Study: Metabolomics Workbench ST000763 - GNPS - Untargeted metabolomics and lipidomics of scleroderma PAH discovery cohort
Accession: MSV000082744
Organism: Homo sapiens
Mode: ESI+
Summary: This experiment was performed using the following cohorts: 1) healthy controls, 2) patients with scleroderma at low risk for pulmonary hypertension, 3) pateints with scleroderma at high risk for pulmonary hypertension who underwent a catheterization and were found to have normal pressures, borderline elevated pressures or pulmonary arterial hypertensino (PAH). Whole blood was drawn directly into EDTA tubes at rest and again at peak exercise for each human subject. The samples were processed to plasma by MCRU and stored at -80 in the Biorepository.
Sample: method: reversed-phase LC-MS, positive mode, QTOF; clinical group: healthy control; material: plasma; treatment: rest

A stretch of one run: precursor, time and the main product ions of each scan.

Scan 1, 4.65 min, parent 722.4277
LARGE [> 20 %]: 102.128 / 621.310 / 722.425 | SMALL [≤ 20 %]: 100.113 / 101.110 / 509.184 / 565.246 / 623.316 / 720.125

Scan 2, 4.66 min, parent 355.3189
LARGE [> 20 %]: 337.311 / 338.343 / 355.320 | SMALL [≤ 20 %]: 57.071 / 71.085 / 81.072 / 83.089 / 85.098 / 95.088 / 97.101 / 107.085 / 127.090 / 135.111 / 167.084 / 214.165 / 247.244 / 252.164 / 267.273 / 303.309 / 337.335

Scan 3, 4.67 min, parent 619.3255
LARGE [> 20 %]: 431.151 / 602.501

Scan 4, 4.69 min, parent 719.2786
LARGE [> 20 %]: 184.073 / 719.279 | SMALL [≤ 20 %]: 99.092 / 325.090 / 367.098 / 391.134 / 463.325 / 659.267 / 701.559

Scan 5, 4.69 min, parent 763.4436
LARGE [> 20 %]: 143.117 / 143.155 / 703.301 / 763.437 | SMALL [≤ 20 %]: 184.071 / 621.315 / 622.311 / 643.290 / 719.332 / 721.313 / 745.595

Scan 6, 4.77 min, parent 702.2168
LARGE [> 20 %]: 184.074 / 341.018 / 355.070 / 371.102 / 429.090 / 445.120 / 644.293 / 702.213 | SMALL [≤ 20 %]: 73.048 / 147.066 / 149.043 / 207.032 / 221.083 / 223.063 / 266.999 / 281.052 / 297.083 / 315.094 / 389.112 / 463.134 / 503.103 / 519.137 / 642.290 / 643.295 / 651.150 / 667.173 / 685.176 / 685.205

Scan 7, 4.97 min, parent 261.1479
LARGE [> 20 %]: 98.976 / 140.001 / 158.995 / 159.034 / 160.003 / 160.035 / 200.057 / 201.022 / 220.064 / 220.093 | SMALL [≤ 20 %]: 54.989 / 99.984 / 140.964 / 141.000 / 141.037 / 159.026 / 160.066 / 178.077 / 201.065

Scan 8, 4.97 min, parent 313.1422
LARGE [> 20 %]: 91.055 / 149.024 / 205.087 | SMALL [≤ 20 %]: 65.040 / 88.115 / 121.028 / 127.090 / 156.094 / 212.133 / 212.139 / 239.070 / 268.120 / 295.195

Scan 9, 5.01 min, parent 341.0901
LARGE [> 20 %]: 341.092 | SMALL [≤ 20 %]: 57.071 / 88.112 / 100.114 / 102.129 / 127.089 / 152.063 / 165.064 / 165.085 / 166.076 / 175.015 / 228.089 / 229.043 / 240.140 / 247.053 / 254.158 / 256.162 / 258.185 / 265.054

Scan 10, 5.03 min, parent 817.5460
LARGE [> 20 %]: 688.393 / 744.458 / 817.547 | SMALL [≤ 20 %]: 163.111 / 179.106 / 219.175 / 364.186 / 444.217 / 470.229 / 475.260 / 503.290 / 526.293 / 576.273 / 582.342 / 632.332 / 697.535 / 713.491 / 757.532 / 759.558 / 800.519

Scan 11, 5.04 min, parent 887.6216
LARGE [> 20 %]: 887.617 | SMALL [≤ 20 %]: 88.113 / 100.114 / 184.062 / 455.315 / 638.446 / 640.451 / 676.529 / 697.513 / 697.542 / 698.537 / 698.553 / 699.496 / 699.522 / 699.543 / 713.498 / 728.462 / 788.591 / 852.516 / 870.562

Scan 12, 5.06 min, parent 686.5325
LARGE [> 20 %]: 184.072 / 638.448 / 675.541 | SMALL [≤ 20 %]: 492.480 / 514.459 / 676.537

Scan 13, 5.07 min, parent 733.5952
LARGE [> 20 %]: 184.073 / 675.543 | SMALL [≤ 20 %]: 733.596

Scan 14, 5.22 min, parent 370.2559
LARGE [> 20 %]: 361.251 / 370.256 | SMALL [≤ 20 %]: 86.096 / 88.114 / 100.118 / 104.105 / 107.087 / 118.922 / 127.081 / 131.078 / 136.932 / 162.947 / 166.069 / 180.955 / 184.078 / 198.135 / 208.167 / 222.019 / 227.130 / 239.139 / 262.252 / 264.258 / 269.124 / 269.154 / 294.212 / 308.252 / 325.289 / 353.342

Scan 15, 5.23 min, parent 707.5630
LARGE [> 20 %]: 648.490 / 707.565 | SMALL [≤ 20 %]: 494.489 / 500.475 / 518.504 / 524.500

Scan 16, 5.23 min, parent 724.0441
LARGE [> 20 %]: 540.475 / 541.477 / 664.465 / 665.470 | SMALL [≤ 20 %]: 146.981 / 500.482 / 724.040

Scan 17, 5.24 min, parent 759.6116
LARGE [> 20 %]: 184.073 / 701.557 / 759.607

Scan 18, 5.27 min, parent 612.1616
LARGE [> 20 %]: 223.064 / 281.052 / 297.082 / 355.070 / 595.139 / 612.164 | SMALL [≤ 20 %]: 207.031 / 265.018 / 267.000 / 299.061 / 371.104 / 373.081

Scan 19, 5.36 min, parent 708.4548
LARGE [> 20 %]: 88.114 / 621.343 | SMALL [≤ 20 %]: 184.072 / 648.474 / 649.501

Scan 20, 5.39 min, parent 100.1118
LARGE [> 20 %]: 55.058 / 83.087 / 100.114 | SMALL [≤ 20 %]: 53.041 / 58.067

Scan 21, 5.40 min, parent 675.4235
LARGE [> 20 %]: 184.072 / 675.418 | SMALL [≤ 20 %]: 124.999 / 617.180 / 657.515 / 658.436 / 673.266

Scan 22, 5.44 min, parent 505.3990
LARGE [> 20 %]: 59.063 / 505.402 | SMALL [≤ 20 %]: 59.086 / 115.090 / 392.236 / 447.401 / 470.375 / 487.443

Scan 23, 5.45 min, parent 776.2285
LARGE [> 20 %]: 355.071 / 371.102 / 429.089 / 445.120 / 776.234 | SMALL [≤ 20 %]: 147.065 / 184.073 / 207.031 / 221.084 / 223.064 / 266.999 / 281.052 / 297.083 / 341.019 / 389.114 / 415.037 / 503.110 / 519.144 / 593.456 / 717.448 / 725.174 / 741.195

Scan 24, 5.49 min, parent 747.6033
LARGE [> 20 %]: 184.073 / 747.600 | SMALL [≤ 20 %]: 559.480 / 575.507 / 682.476 / 683.485 / 689.558 / 694.424 / 729.570 / 729.602 / 730.525 / 741.550 / 742.522 / 742.562 / 743.553

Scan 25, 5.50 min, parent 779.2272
LARGE [> 20 %]: 779.225 | SMALL [≤ 20 %]: 184.073 / 281.055 / 282.052 / 283.046 / 342.015 / 355.070 / 356.069 / 357.069 / 358.069 / 371.100 / 372.101 / 373.101 / 374.097 / 430.095 / 431.095 / 432.090 / 445.120 / 446.122 / 447.105 / 448.112 / 503.103 / 731.534 / 744.190 / 752.532 / 753.509 / 754.535 / 768.444

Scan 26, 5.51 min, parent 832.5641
LARGE [> 20 %]: 832.567 | SMALL [≤ 20 %]: 184.073 / 222.086 / 341.124 / 537.344 / 550.348 / 563.359 / 576.370 / 592.400 / 606.424 / 607.416 / 609.278 / 636.425 / 646.439 / 647.446 / 675.437 / 676.452 / 686.479 / 687.483 / 688.497 / 730.545 / 731.542 / 732.480 / 752.524 / 753.512 / 772.471 / 774.567 / 815.442

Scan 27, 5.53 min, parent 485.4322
LARGE [> 20 %]: 59.063 / 485.434 | SMALL [≤ 20 %]: 436.384 / 450.273

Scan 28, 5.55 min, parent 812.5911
LARGE [> 20 %]: 754.532 / 812.582 | SMALL [≤ 20 %]: 184.073 / 552.504 / 569.450 / 601.500 / 627.523 / 693.436 / 752.518 / 794.598

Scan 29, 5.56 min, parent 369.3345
LARGE [> 20 %]: 267.270 / 369.338 | SMALL [≤ 20 %]: 57.073 / 71.086 / 81.069 / 83.079 / 84.079 / 85.067 / 88.114 / 95.084 / 123.119 / 127.085 / 135.114 / 151.146 / 155.083 / 184.170 / 215.141 / 223.103 / 270.166 / 282.167 / 282.182 / 310.166 / 310.176 / 351.356 / 352.179 / 352.292

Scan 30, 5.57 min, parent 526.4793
LARGE [> 20 %]: 526.483 | SMALL [≤ 20 %]: 83.091 / 88.110 / 100.112 / 133.092 / 159.101 / 271.245 / 327.199 / 341.174 / 463.466 / 509.401 / 509.417 / 524.801
